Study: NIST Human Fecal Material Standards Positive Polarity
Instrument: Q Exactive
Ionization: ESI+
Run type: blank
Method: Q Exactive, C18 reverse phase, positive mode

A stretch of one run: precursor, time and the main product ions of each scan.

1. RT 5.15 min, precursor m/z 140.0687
55.946	2
56.943	13
70.942	3
72.938	22
74.097	57
75.100	2
90.948	9
96.972	2
97.969	4
98.961	3
111.969	5
112.967	4
113.964	64
114.089	3
116.972	11
117.946	2
118.968	2
130.967	1
131.975	8
135.957	2
140.069	100

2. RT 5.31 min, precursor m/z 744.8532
51.068	4
64.978	67
97.916	6
114.923	7
122.885	6
158.964	8
169.956	6
200.953	100
326.250	6
336.928	33
428.147	8
570.653	8
613.559	8

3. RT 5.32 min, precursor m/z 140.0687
55.946	2
56.943	13
72.938	16
74.097	53
74.953	1
75.100	2
81.034	2
90.948	8
96.078	1
97.969	3
98.962	3
111.969	5
112.967	3
113.964	53
114.089	5
116.972	8
117.946	3
118.943	1
118.968	1
130.967	2
131.975	5
140.069	100

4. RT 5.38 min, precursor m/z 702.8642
70.095	8
83.022	6
89.062	8
90.977	37
107.923	6
107.957	6
110.876	7
120.953	6
152.961	7
158.964	42
168.133	7
226.952	100
362.927	14
368.691	8
477.797	9
554.713	7

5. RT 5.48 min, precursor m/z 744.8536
50.939	5
64.978	78
132.863	6
200.953	100
336.927	31
376.863	8

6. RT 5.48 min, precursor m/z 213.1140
53.946	3
59.945	3
88.076	20
129.049	5
145.043	11
162.890	4
195.132	9
202.031	4
213.114	100

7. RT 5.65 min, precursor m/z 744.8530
51.035	4
64.978	60
79.001	5
123.958	5
130.932	5
141.017	5
158.964	6
174.933	5
200.953	100
302.769	6
336.928	31
541.662	7
545.938	6
599.787	5

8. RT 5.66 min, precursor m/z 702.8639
90.977	73
112.871	6
139.986	7
158.964	47
200.230	7
226.952	100
250.299	6
324.201	8
326.175	6
329.095	6
340.764	8
390.435	7
409.457	7
428.417	6
441.006	7
470.399	10
506.156	7
562.298	10

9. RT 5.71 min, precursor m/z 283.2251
57.070	6
61.995	5
80.948	12
83.026	5
92.985	5
95.086	5
114.962	12
135.117	6
171.024	8
196.923	5
234.896	5
262.158	5
283.225	100

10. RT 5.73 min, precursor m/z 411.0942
63.059	2
74.053	3
89.060	3
103.872	2
411.094	100

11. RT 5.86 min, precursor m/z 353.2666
80.948	9
82.945	7
89.860	5
90.977	10
230.141	18
230.169	5
308.901	6
335.746	5
353.267	100

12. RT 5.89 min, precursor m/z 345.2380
54.973	2
59.942	2
64.978	17
90.977	13
180.017	3
191.072	3
209.981	2
311.864	3
317.033	3
345.238	100

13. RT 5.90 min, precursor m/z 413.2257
56.078	3
64.978	19
76.978	3
90.977	6
132.851	4
148.125	3
177.212	3
190.246	4
200.953	4
237.002	4
338.186	4
345.238	100
346.241	28
385.282	5

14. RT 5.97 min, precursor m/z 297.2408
52.049	7
57.070	10
67.029	7
69.070	11
70.982	6
90.977	17
114.962	7
116.985	7
123.118	8
156.181	8
188.849	8
196.108	7
297.241	100

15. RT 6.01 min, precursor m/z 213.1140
65.073	3
66.975	3
88.076	22
92.017	3
129.049	4
145.043	10
213.114	100

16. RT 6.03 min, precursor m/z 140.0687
55.946	2
56.943	7
72.938	10
74.097	56
75.100	2
90.948	6
96.078	1
96.972	1
97.969	2
98.071	2
98.962	2
99.935	1
111.969	3
112.967	4
113.964	29
114.089	4
116.972	9
117.946	2
118.968	2
122.072	1
131.975	4
140.069	100

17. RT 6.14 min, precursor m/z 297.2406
55.082	4
63.030	4
79.097	5
79.917	4
81.042	4
85.101	4
90.977	10
91.887	10
91.890	11
95.086	6
297.240	100

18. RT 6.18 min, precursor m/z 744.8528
64.978	65
90.977	4
91.887	4
98.958	3
100.956	4
145.881	3
158.965	4
200.953	100
226.952	7
336.927	25
383.752	4
392.834	4
404.915	7
459.884	4
508.147	4
526.145	5
712.483	4

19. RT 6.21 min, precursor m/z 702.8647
63.919	4
66.892	4
90.977	57
104.129	5
116.046	4
158.964	56
218.041	5
226.952	100
310.043	5
362.927	11
382.226	6

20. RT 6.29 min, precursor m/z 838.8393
62.069	5
90.977	34
91.887	7
144.814	6
158.964	43
198.015	7
226.952	100
237.158	7
310.113	6
362.927	12
382.072	7
394.077	6
405.278	7
510.235	7
522.526	7
747.601	8
768.493	7

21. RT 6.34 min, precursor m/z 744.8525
64.978	58
90.977	6
132.867	4
158.965	5
200.953	100
226.952	5
256.088	3
282.850	4
288.724	4
324.078	4
326.250	3
329.153	4
336.928	18
352.217	3
422.400	4
476.248	4
495.072	4
586.224	4
609.479	3
610.558	3
646.104	4
728.794	4

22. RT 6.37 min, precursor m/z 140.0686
56.943	4
57.935	1
59.061	2
72.937	6
74.097	53
75.100	2
90.948	3
96.078	2
97.969	1
98.071	7
98.961	3
99.056	1
112.967	3
113.964	17
114.089	3
116.972	8
118.968	2
122.072	3
131.975	3
140.069	100

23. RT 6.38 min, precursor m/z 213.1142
64.035	2
88.076	13
95.105	2
97.065	3
129.048	7
143.157	2
145.043	7
155.124	3
172.854	3
197.111	3
213.114	100

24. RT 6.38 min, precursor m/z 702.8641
60.043	3
84.975	3
90.977	42
129.873	3
150.090	3
158.964	41
173.924	3
186.828	3
226.952	100
227.955	5
362.927	10
567.448	4
582.290	3
626.140	4
660.893	4

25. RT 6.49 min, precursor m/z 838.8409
54.993	5
73.943	5
85.882	6
90.977	43
150.927	7
158.964	53
226.952	100
254.952	6
274.712	7
277.818	6
279.896	6
289.067	6
303.174	6
330.669	6
362.927	12
522.372	7
649.040	8
711.080	6
768.772	7

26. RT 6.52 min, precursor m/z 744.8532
64.978	57
86.059	2
90.977	5
91.886	4
91.889	6
188.827	3
200.953	100
298.275	3
336.928	26
510.312	3
540.801	3
544.668	3
559.704	3
602.121	3
639.217	3
651.872	3
662.393	3
720.855	4

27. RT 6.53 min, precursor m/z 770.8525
56.025	7
59.077	6
65.029	6
76.946	7
90.977	56
91.889	9
122.949	6
131.995	6
134.040	6
158.964	59
226.952	100
313.074	8
354.968	8
362.927	14
464.425	8
578.958	7
629.010	9
655.624	8
732.635	8

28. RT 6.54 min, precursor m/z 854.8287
64.978	32
90.977	9
99.907	6
158.964	9
174.953	100
200.953	45
215.122	6
220.106	7
242.941	11
310.928	30
348.806	7
378.917	19
379.921	8
495.810	8
510.301	8
619.660	7
637.361	7
653.448	7
694.083	8

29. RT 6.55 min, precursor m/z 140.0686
56.943	3
58.029	1
59.061	2
72.937	4
74.097	54
75.100	2
81.045	1
90.948	2
91.888	2
96.078	1
98.071	10
98.962	2
99.055	2
99.092	1
112.967	1
113.964	17
114.089	3
116.972	8
122.072	4
131.975	2
140.069	100

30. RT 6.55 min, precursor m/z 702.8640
64.921	3
85.102	3
90.977	54
133.086	4
139.919	3
158.964	56
226.952	100
227.955	6
258.972	4
294.940	3
362.927	13
435.038	3
503.543	4
630.666	3

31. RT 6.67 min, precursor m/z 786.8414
55.958	6
64.977	6
64.978	40
90.977	12
117.952	8
122.890	8
174.953	100
200.953	43
226.952	9
242.941	11
310.928	32
311.142	8
373.361	8
378.917	16
380.029	7
400.272	7
415.102	7
450.226	8

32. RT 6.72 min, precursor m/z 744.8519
64.978	50
90.977	7
116.003	2
121.884	3
158.964	5
200.953	100
218.049	3
226.953	4
336.928	32
378.711	3
404.915	6
440.194	3
453.556	3
577.680	3
678.141	3
680.534	3

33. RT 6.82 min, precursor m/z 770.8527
90.977	51
126.957	6
137.161	6
152.183	6
158.964	61
216.924	7
226.040	7
226.952	100
324.044	8
362.928	15
411.096	6
503.302	7
583.517	7
637.397	7
642.667	8
653.503	7

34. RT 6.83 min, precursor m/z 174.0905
64.978	5
91.888	12
92.037	26
111.056	10
133.064	27
134.072	8
135.079	12
137.160	5
174.090	100

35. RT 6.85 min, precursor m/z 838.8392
90.977	43
107.917	4
134.130	5
158.964	58
189.207	4
199.815	4
226.952	100
227.955	8
284.853	4
336.134	4
348.135	5
362.926	20
430.913	10
519.246	5
716.226	5

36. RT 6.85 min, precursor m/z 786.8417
57.963	5
63.948	6
64.978	35
65.952	5
90.977	8
91.889	16
162.918	6
174.953	100
183.083	6
200.953	34
210.124	5
211.976	7
242.941	16
302.027	7
310.928	25
313.876	6
350.254	7
378.916	17
393.134	6
473.027	6
584.845	7
778.639	7

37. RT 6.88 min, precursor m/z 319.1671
64.978	7
91.026	6
91.889	14
164.203	6
182.785	7
184.890	23
319.167	100

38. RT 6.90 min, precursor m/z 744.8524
64.978	72
90.977	6
91.887	4
91.890	3
109.870	2
158.964	3
200.953	100
336.928	24
404.916	4
585.579	2
729.409	2

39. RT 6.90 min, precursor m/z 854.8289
64.978	34
87.864	5
90.977	7
98.137	5
158.965	6
164.967	4
169.999	5
174.954	100
180.965	5
197.935	4
200.953	32
242.941	21
310.928	32
377.811	5
378.916	24
415.653	4
446.903	7
538.203	5
546.264	5
611.836	5
687.417	5
744.187	5

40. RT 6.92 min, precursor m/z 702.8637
90.977	45
158.964	52
226.952	100
227.955	3
362.926	13
489.937	2
618.923	2

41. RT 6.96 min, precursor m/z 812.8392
64.978	38
72.032	6
91.888	18
111.913	6
115.868	6
125.881	6
161.946	7
196.796	7
200.953	100
210.921	6
226.953	8
243.759	7
336.928	27
377.171	7
381.890	7
384.063	8
406.409	6
415.792	7
442.507	7
459.016	8
504.431	7
750.758	10

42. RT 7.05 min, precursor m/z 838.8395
59.049	2
90.977	32
91.886	7
91.889	11
126.108	3
158.964	46
171.188	3
171.196	3
205.040	3
206.760	3
226.952	100
227.955	8
242.201	3
288.841	3
362.927	12
430.914	8
588.630	3
666.670	4
733.687	5

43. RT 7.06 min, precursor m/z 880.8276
55.036	5
64.978	33
67.990	5
90.977	7
196.957	7
200.953	100
258.842	6
306.284	6
336.927	20
340.302	5
368.953	5
404.916	10
452.501	6
500.542	6
631.001	7
662.612	6
667.469	7
717.655	8
772.121	7
798.375	7

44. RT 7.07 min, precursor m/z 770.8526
68.952	3
70.073	3
90.977	46
91.888	16
127.143	3
158.964	43
161.912	3
184.059	3
226.952	100
292.359	3
315.959	4
362.927	11
430.915	4
443.997	4
452.663	4
494.825	4
525.751	4
546.149	3
732.176	4

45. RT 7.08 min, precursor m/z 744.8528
64.978	57
90.977	3
158.964	4
200.953	100
226.952	5
336.928	25
404.914	4

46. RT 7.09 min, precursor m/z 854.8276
64.978	27
75.933	4
77.950	4
90.977	5
91.889	5
106.966	8
174.953	100
199.029	5
200.953	50
203.247	5
242.941	10
244.291	5
253.174	5
279.869	5
310.928	41
378.915	18
398.672	5
401.208	5
420.073	6
446.904	5

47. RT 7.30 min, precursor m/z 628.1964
73.047	78
91.057	48
149.045	15
167.056	9
191.868	6
215.858	6
223.064	51
225.043	33
281.052	13
285.010	63
286.010	12
299.062	35
355.070	100
356.071	28
357.068	7
359.029	22
361.027	6
364.142	6
371.102	31
372.103	11
429.088	11
616.387	7

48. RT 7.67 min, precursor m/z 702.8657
50.980	3
57.993	4
59.050	7
68.899	4
68.990	4
84.903	4
90.977	38
91.888	9
99.098	4
150.848	4
156.954	5
158.964	43
166.020	5
172.046	5
226.952	100
294.941	6
297.334	5
303.079	4
362.927	7
432.957	5

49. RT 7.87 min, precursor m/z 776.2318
73.047	100
91.057	90
149.045	38
167.056	23
223.064	47
225.043	37
281.052	39
285.010	67
286.010	12
297.081	10
299.062	89
300.062	11
355.070	90
356.071	26
359.028	46
360.029	11
371.102	28
395.363	8
429.089	12
537.360	8
617.508	8
765.568	8

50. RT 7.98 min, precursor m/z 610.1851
73.047	68
74.047	5
91.058	53
149.045	20
167.056	19
221.085	30
225.043	5
239.095	39
240.095	6
268.979	7
281.051	13
285.010	54
286.010	12
287.008	4
299.062	35
300.062	7
344.977	4
355.070	100
356.071	31
357.068	8
373.081	4
418.996	4

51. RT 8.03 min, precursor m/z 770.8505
51.960	5
52.998	4
53.060	4
87.068	5
90.977	56
116.901	5
158.964	55
189.207	5
202.815	5
218.961	5
226.952	100
229.002	11
234.954	5
362.926	13
386.820	6
509.074	6
571.648	6

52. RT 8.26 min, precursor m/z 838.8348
90.977	43
158.964	51
226.952	100
227.955	4
294.939	2
362.927	13
430.914	6

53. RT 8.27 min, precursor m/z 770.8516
90.977	47
158.964	53
226.952	100
227.955	3
294.939	3
362.927	14
430.913	4

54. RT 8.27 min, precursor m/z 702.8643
90.977	48
158.964	54
226.952	100
227.955	4
294.939	4
362.927	10

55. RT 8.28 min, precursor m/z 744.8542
64.978	62
90.977	10
158.964	9
200.953	100
226.952	7
336.927	23
404.915	5

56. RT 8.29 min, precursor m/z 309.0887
68.085	3
77.918	3
83.086	3
90.977	24
104.993	3
106.951	3
159.155	2
210.009	7
211.004	4
227.036	10
228.020	6
229.015	5
229.034	3
251.035	4
268.062	100
269.066	10
269.149	6
270.060	28
291.765	3
299.779	3
309.089	10

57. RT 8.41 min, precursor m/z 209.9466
58.066	2
60.081	4
64.016	69
64.978	100
84.960	10
90.977	15
91.888	4
117.960	10
119.958	4
128.020	3
143.997	3
146.030	12
151.040	5
168.920	3
186.954	3
192.102	7
193.185	2

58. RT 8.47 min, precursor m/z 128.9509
77.001	3
77.999	47
84.045	3
86.007	7
87.004	100
96.009	4
111.969	4
112.967	3
113.964	62

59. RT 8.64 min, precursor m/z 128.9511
74.024	2
77.001	4
77.999	43
82.065	3
84.045	13
84.081	5
86.007	6
87.004	100
88.953	4
96.009	4
97.008	3
111.969	5
112.967	2
113.964	66
